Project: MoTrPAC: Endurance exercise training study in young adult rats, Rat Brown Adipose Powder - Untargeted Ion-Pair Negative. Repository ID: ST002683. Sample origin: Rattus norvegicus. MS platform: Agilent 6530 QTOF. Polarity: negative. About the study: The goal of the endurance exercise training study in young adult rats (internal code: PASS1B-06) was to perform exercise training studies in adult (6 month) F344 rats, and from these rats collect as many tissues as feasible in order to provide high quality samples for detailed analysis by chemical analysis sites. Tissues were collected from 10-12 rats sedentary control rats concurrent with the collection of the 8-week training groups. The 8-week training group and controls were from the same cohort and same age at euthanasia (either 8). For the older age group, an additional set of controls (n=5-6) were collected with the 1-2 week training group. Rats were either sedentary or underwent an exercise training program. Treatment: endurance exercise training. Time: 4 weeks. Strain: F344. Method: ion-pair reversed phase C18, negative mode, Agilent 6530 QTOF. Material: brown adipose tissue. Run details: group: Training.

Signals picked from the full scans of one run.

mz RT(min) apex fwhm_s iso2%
59.015 0.33 2.0e4 9 -
310.204 0.33 1.2e4 7 -
980.018 0.95 5.3e5 4 5
982.992 0.95 9.1e4 4 -
1037.931 0.95 8.5e4 4 -
955.971 0.95 3.1e4 5 -
116.929 0.95 1.1e4 22 -
1062.020 0.95 1.0e4 3 -
143.991 1.00 1.2e4 3 -
403.012 1.05 1.9e5 7 -
829.012 1.05 7.1e4 10 -
1024.972 1.05 4.9e4 7 -
584.997 1.05 3.9e4 10 -
666.006 1.05 3.2e4 10 -
667.001 1.05 2.8e4 9 -
748.010 1.05 2.3e4 9 -
845.990 1.05 2.3e4 9 -
478.997 1.05 2.0e4 5 -
487.018 1.05 1.4e4 10 -
756.962 1.05 1.1e4 5 46
838.966 1.05 1.0e4 5 54
680.977 1.08 1.8e5 7 26
860.962 1.08 1.1e5 7 38
942.967 1.08 7.7e4 9 35
764.981 1.08 4.0e4 9 -
1122.952 1.08 3.7e4 9 46
763.985 1.08 2.9e4 9 -
598.971 1.10 2.1e5 7 24
418.986 1.10 1.7e5 7 17
696.951 1.10 1.7e5 7 35
778.957 1.10 1.6e5 7 32
614.946 1.10 1.4e5 7 31
321.006 1.10 1.4e5 7 10
516.966 1.10 1.4e5 7 26
794.931 1.10 1.1e5 7 38
876.936 1.10 1.0e5 7 40
958.942 1.10 9.2e4 7 41
712.926 1.10 9.0e4 6 39
434.960 1.10 8.8e4 7 24
336.981 1.10 7.4e4 7 19
974.917 1.10 6.9e4 6 51
1040.947 1.10 6.4e4 7 44
892.911 1.10 6.2e4 6 53
1056.922 1.10 6.0e4 7 53
532.940 1.10 5.7e4 7 34
156.996 1.10 5.6e4 7 8
810.906 1.10 5.0e4 5 47
630.920 1.10 4.4e4 6 40
239.001 1.10 4.3e4 7 9
1138.927 1.10 4.3e4 7 54
1154.902 1.10 3.9e4 5 56
1072.897 1.10 3.6e4 5 66
990.891 1.10 3.5e4 5 59
728.900 1.10 2.7e4 5 49
908.886 1.10 2.3e4 5 -
1170.878 1.10 2.0e4 5 -
352.955 1.10 1.9e4 7 -
1088.871 1.10 1.9e4 5 -
450.935 1.10 1.8e4 7 -
910.885 1.10 1.4e4 5 25
826.881 1.10 1.4e4 5 -
1006.867 1.10 1.2e4 5 -
1090.871 1.10 1.2e4 4 -
141.021 1.12 3.6e5 7 -
500.992 1.12 1.7e5 7 18
59.016 1.12 6.8e4 11 -
542.978 1.15 1.6e4 5 -
220.119 1.20 1.0e5 4 -
146.082 1.20 4.8e4 4 -
179.056 1.22 4.3e4 4 -
104.036 1.22 2.1e4 3 -
239.077 1.22 1.8e4 4 -
131.047 1.22 1.4e4 3 -
410.128 1.23 8.8e4 3 9
145.062 1.23 6.7e4 4 -
316.117 1.23 5.8e4 4 -
285.113 1.23 3.2e4 4 -
214.049 1.23 3.2e4 4 -
667.230 1.23 3.1e4 3 -
242.080 1.23 2.5e4 4 -
402.165 1.23 2.0e4 3 -
573.223 1.23 1.0e4 3 -
381.111 1.25 1.6e5 5 6
660.157 1.25 4.4e4 3 21
785.172 1.25 2.5e4 3 32
792.245 1.25 2.4e4 4 -
910.186 1.25 2.2e4 3 -
917.260 1.25 2.0e4 3 -
1035.201 1.25 1.7e4 3 45
638.213 1.25 1.6e4 4 -
1160.216 1.25 1.5e4 3 -
1167.289 1.25 1.3e4 3 -
721.179 1.25 1.1e4 4 -
535.143 1.25 1.0e4 3 -
499.052 1.27 1.8e5 5 19
874.095 1.27 1.3e5 4 35
749.081 1.27 1.2e5 4 32
624.066 1.27 9.9e4 4 24
999.110 1.27 8.3e4 4 -
631.139 1.27 8.3e4 5 -
756.153 1.27 7.0e4 4 -
1124.124 1.27 6.5e4 4 -
881.167 1.27 6.4e4 4 -
1131.197 1.27 5.6e4 4 42
1006.182 1.27 4.9e4 4 -
506.124 1.27 4.3e4 6 -
1001.108 1.27 3.5e4 4 -
964.137 1.27 2.0e4 4 -
883.166 1.27 2.0e4 4 -
839.122 1.27 1.9e4 4 -
589.093 1.27 1.9e4 4 16
1008.181 1.27 1.8e4 4 -
758.151 1.27 1.8e4 4 -
633.138 1.27 1.7e4 4 -
714.107 1.27 1.1e4 4 -
124.008 1.28 4.1e5 8 5
249.022 1.28 2.1e5 6 10
79.958 1.28 3.1e4 8 -
374.037 1.28 1.9e4 5 13
1137.251 1.28 1.4e4 4 -
630.121 1.30 9.0e4 4 -
505.107 1.30 7.2e4 4 -
755.136 1.30 5.3e4 4 -
880.151 1.30 5.2e4 4 -
1005.165 1.30 2.9e4 3 -
637.192 1.30 2.7e4 4 -
887.220 1.30 2.3e4 4 -
364.092 1.30 2.3e4 6 -
762.208 1.30 2.1e4 4 -
1012.236 1.30 1.7e4 4 -
636.176 1.32 4.6e4 4 -
511.161 1.32 3.0e4 4 -
380.092 1.32 1.7e4 4 -
387.165 1.32 1.7e4 4 -
367.105 1.33 6.2e4 4 -
130.062 1.33 3.9e4 5 -
88.040 1.33 3.8e4 5 -
452.137 1.33 3.7e4 4 -
427.127 1.33 2.6e4 4 -
310.125 1.33 1.3e4 5 -
228.082 1.37 2.3e4 4 -
353.097 1.37 1.9e4 4 -
125.018 1.38 2.5e4 4 -
457.170 1.38 2.0e4 4 -
59.015 1.38 1.0e4 11 -
369.101 1.40 1.7e4 3 -
140.013 1.42 4.1e4 5 -
116.072 1.42 3.6e4 6 -
242.080 1.42 1.8e4 7 -
78.960 1.42 1.7e4 5 -
111.021 1.73 1.6e4 8 -
306.034 1.80 1.4e4 9 9
148.044 1.80 1.3e4 9 -
230.047 1.81 1.4e4 9 -
388.037 1.81 1.3e4 9 -
226.084 1.81 1.0e4 12 -
556.971 2.01 1.1e4 18 45
374.993 2.01 1.1e4 20 -
217.004 2.03 3.8e4 24 -
299.007 2.03 1.9e4 22 -
141.017 2.03 1.8e4 29 -
381.009 2.03 1.8e4 19 7
234.976 2.03 1.8e4 33 -
480.985 2.03 1.2e4 19 42
463.012 2.05 1.6e4 17 -
456.996 2.05 1.1e4 17 -
398.982 2.05 1.1e4 25 -
538.999 2.05 1.0e4 17 -
474.968 2.08 1.2e4 19 -
180.067 2.20 2.7e4 9 -
283.164 2.21 1.6e4 7 -
333.143 2.21 1.2e4 8 -
151.026 2.26 3.7e4 13 -
452.083 2.31 1.1e4 24 -
288.077 2.35 2.1e4 22 -
523.157 2.35 1.1e4 13 -
212.091 2.36 2.2e4 11 -
436.243 2.38 2.9e4 7 -
359.150 2.38 2.5e4 8 -
365.169 2.38 2.1e4 8 -
441.153 2.38 1.8e4 10 -
518.246 2.38 1.6e4 8 -
130.945 2.38 1.6e4 16 -
583.300 2.38 1.2e4 7 -
448.196 2.38 1.2e4 8 40
306.051 2.38 1.0e4 12 -
283.164 2.40 5.1e4 7 -
243.062 2.40 4.9e4 13 3
374.157 2.40 3.9e4 8 4
130.088 2.40 3.6e4 8 -
289.185 2.40 2.3e4 7 -
430.224 2.40 2.3e4 7 -
512.227 2.40 1.6e4 8 -
589.320 2.40 1.6e4 6 -
442.262 2.40 1.5e4 6 -
447.172 2.40 1.4e4 10 -
377.123 2.40 1.2e4 8 38
117.929 2.40 1.1e4 17 -
116.929 2.41 1.0e5 16 -
294.096 2.43 1.1e4 21 -
459.126 2.43 1.0e4 10 -
370.080 2.45 1.6e4 24 -
299.006 2.56 1.4e4 25 -
216.854 2.58 1.1e4 69 -
217.003 2.63 3.2e4 22 -
381.009 2.63 1.4e4 19 -
980.017 2.76 4.5e5 4 12
1037.931 2.76 1.8e5 4 9
1051.946 2.76 3.0e4 5 -
805.985 2.76 1.1e4 4 -
267.073 3.64 1.4e4 8 -
331.046 3.73 1.4e4 9 -
245.972 3.74 1.6e4 8 -
183.971 3.74 1.3e4 6 -
315.081 3.76 2.9e4 9 -
146.046 3.79 3.1e4 11 -
116.929 3.84 2.8e4 12 -
267.074 3.84 1.2e4 7 -
217.003 4.03 1.9e4 27 -
167.022 4.38 2.5e4 7 -
266.947 4.38 1.1e4 6 -
183.016 4.39 1.3e4 8 -
980.018 4.54 4.0e5 3 4
1037.932 4.54 9.2e4 3 11
1051.946 4.54 2.7e4 3 -
1079.942 4.54 2.3e4 3 -
217.003 4.58 1.7e4 74 -
164.072 4.71 1.2e4 7 -
322.061 4.71 1.0e4 8 -
234.976 4.91 1.3e4 74 -
547.122 4.97 4.9e4 10 5
487.101 4.97 4.1e4 10 5
605.036 4.97 1.5e4 11 12
428.027 4.97 1.1e4 11 -
425.081 5.17 2.7e4 8 14
445.053 5.31 6.7e4 8 -
333.060 5.39 3.5e4 6 5
355.041 5.56 1.0e4 7 -
273.038 5.57 1.3e5 6 2
547.084 5.57 7.7e4 5 4
372.964 5.57 3.0e4 6 -
569.065 5.57 1.8e4 5 -
843.111 5.57 1.4e4 5 -
473.001 5.59 1.2e4 5 -
158.939 5.62 1.9e4 77 -
291.989 5.62 1.4e4 96 -
435.959 5.69 2.4e4 7 9
417.948 5.69 1.2e4 6 -
173.009 5.71 6.6e4 6 -
142.999 5.71 2.9e4 6 -
347.026 5.71 2.0e4 6 -
129.020 5.71 1.6e4 6 -
112.988 5.71 1.1e4 6 -
449.974 5.71 1.0e4 6 -
134.047 5.72 6.1e4 6 -
440.106 5.72 5.9e4 5 4
326.111 5.72 4.1e4 6 -
266.090 5.72 2.3e4 6 -
511.028 5.72 2.3e4 6 -
439.043 5.72 1.5e4 7 -
493.017 5.72 1.2e4 5 -
130.945 5.87 1.0e4 20 -
310.204 5.89 2.4e4 4 -
59.016 5.89 2.3e4 5 -
245.044 5.94 4.9e4 5 -
447.959 5.94 1.3e4 3 -
465.969 5.94 1.2e4 4 -
191.021 5.96 2.0e4 10 -
298.025 5.96 1.7e4 5 -
443.814 5.96 1.4e4 4 -
639.767 5.97 2.6e4 4 -
541.790 5.97 1.8e4 4 -
582.069 5.97 1.1e4 5 -
194.948 5.99 8.1e4 6 -
96.971 5.99 6.5e4 6 -
176.937 5.99 3.6e4 6 -
78.961 5.99 2.2e4 6 -
390.901 5.99 2.1e4 5 -
526.825 5.99 1.4e4 7 -
624.802 5.99 1.3e4 6 -
292.925 6.01 4.0e4 5 -
314.907 6.01 2.3e4 7 -
412.883 6.01 1.7e4 7 -
630.819 6.01 1.3e4 6 -
532.842 6.02 1.3e4 7 -
744.760 6.02 1.2e4 7 -
134.895 6.07 1.3e5 13 -
136.892 6.07 4.9e4 13 -
135.895 6.07 1.6e4 14 -
399.948 6.09 1.0e4 12 -
217.003 6.30 1.1e4 5 -
259.023 6.32 2.4e4 6 -
371.036 6.34 1.0e4 5 -
1010.027 6.37 4.0e5 3 5
980.016 6.37 2.3e5 3 5
955.972 6.37 1.2e5 3 33
1051.946 6.37 2.6e4 3 -
1013.037 6.37 2.5e4 3 -
1037.931 6.37 1.6e4 3 -
89.025 6.42 2.4e4 11 -
307.035 6.42 1.9e4 8 3
201.038 6.44 2.5e4 9 -
419.048 6.44 1.3e4 9 7
247.014 6.47 1.3e4 8 -
299.006 6.55 1.2e4 16 -
289.033 6.57 1.3e4 7 -
265.043 6.62 2.2e4 7 -
96.970 6.62 1.5e4 15 -
203.083 6.64 4.5e4 6 34
116.929 6.64 3.1e4 13 6
285.086 6.64 1.5e4 6 39
361.072 6.64 1.3e4 6 -
249.056 6.65 1.5e4 5 -
130.945 6.65 1.5e4 12 -
141.017 6.65 1.3e4 14 -
217.003 6.67 2.9e4 15 -
234.976 6.67 1.3e4 19 -
350.978 6.70 1.9e4 5 -
484.959 6.70 1.2e4 4 -
558.999 6.72 2.5e4 8 -
462.977 6.72 2.1e4 9 -
386.985 6.72 1.7e4 9 -
268.978 6.72 1.1e4 9 -
925.007 6.74 1.2e4 8 -
746.978 6.74 1.0e4 8 -
343.021 6.75 1.0e6 6 3
171.007 6.75 5.0e5 7 1
537.016 6.75 1.5e5 7 5
365.003 6.75 1.1e5 9 4
709.030 6.75 9.7e4 5 6
78.960 6.75 6.0e4 7 -
903.025 6.75 5.2e4 5 7
515.034 6.75 4.0e4 5 -
731.012 6.75 3.2e4 7 -
1091.004 6.75 2.8e4 5 16
897.008 6.75 2.4e4 5 8
270.932 6.75 2.3e4 10 -
1097.020 6.75 2.0e4 7 12
440.989 6.75 1.9e4 7 -
552.983 6.75 1.9e4 8 11
724.996 6.75 1.5e4 7 11
1075.038 6.75 1.4e4 5 17
1069.021 6.75 1.4e4 5 12
570.954 6.75 1.4e4 7 39
398.941 6.75 1.2e4 7 50
286.948 6.75 1.2e4 9 -
472.063 6.77 1.8e4 5 -
253.010 6.77 1.5e4 11 -
918.991 6.77 1.3e4 7 12
1112.987 6.77 1.0e4 7 22
297.036 6.82 4.9e4 4 -
491.032 6.82 1.5e4 4 -
485.015 6.82 1.5e4 4 -
330.974 6.82 1.5e4 4 -
103.041 6.84 1.9e4 4 -
417.049 6.84 1.4e4 3 -
423.065 6.84 1.3e4 3 -
1000.991 6.89 1.1e4 6 -
607.036 6.90 3.1e4 6 -
958.039 6.90 3.1e4 5 -
965.057 6.90 1.7e4 6 -
300.049 6.99 1.3e4 5 -
171.007 7.02 1.2e4 12 -
146.966 7.05 2.4e4 12 -
61.989 7.07 1.2e4 14 -
141.017 7.09 1.7e4 12 -
130.945 7.09 1.6e4 13 -
299.007 7.10 1.8e4 13 -
217.004 7.12 3.5e4 13 -
422.999 7.12 1.5e4 10 -
381.009 7.12 1.5e4 12 -
116.929 7.14 2.0e4 13 -
834.115 7.17 2.3e4 9 -
662.103 7.20 1.2e6 8 6
540.055 7.20 7.1e5 8 4
993.657 7.20 2.4e5 7 -
662.604 7.20 6.2e4 7 -
932.633 7.20 2.2e4 7 -
601.079 7.20 2.1e4 8 -
760.077 7.24 6.1e4 10 -
762.029 7.24 2.5e4 9 14
744.105 7.25 5.0e4 11 -
684.083 7.25 4.3e4 10 -
1004.647 7.25 2.9e4 8 -
725.097 7.25 2.7e4 11 9
612.069 7.25 1.5e4 9 -
562.036 7.27 2.2e4 11 -
644.038 7.27 1.8e4 6 8
747.079 7.27 1.7e4 7 9
720.052 7.27 1.1e4 11 36
146.967 7.32 3.4e4 38 -
985.152 7.32 1.5e4 6 13
1007.136 7.32 1.2e4 6 11
322.045 7.34 4.0e4 7 -
116.929 7.42 2.0e4 32 -
299.007 7.45 2.1e4 34 -
422.999 7.45 1.8e4 15 -
234.977 7.45 1.7e4 34 -
340.995 7.45 1.1e4 16 -
229.013 7.54 1.5e4 8 -
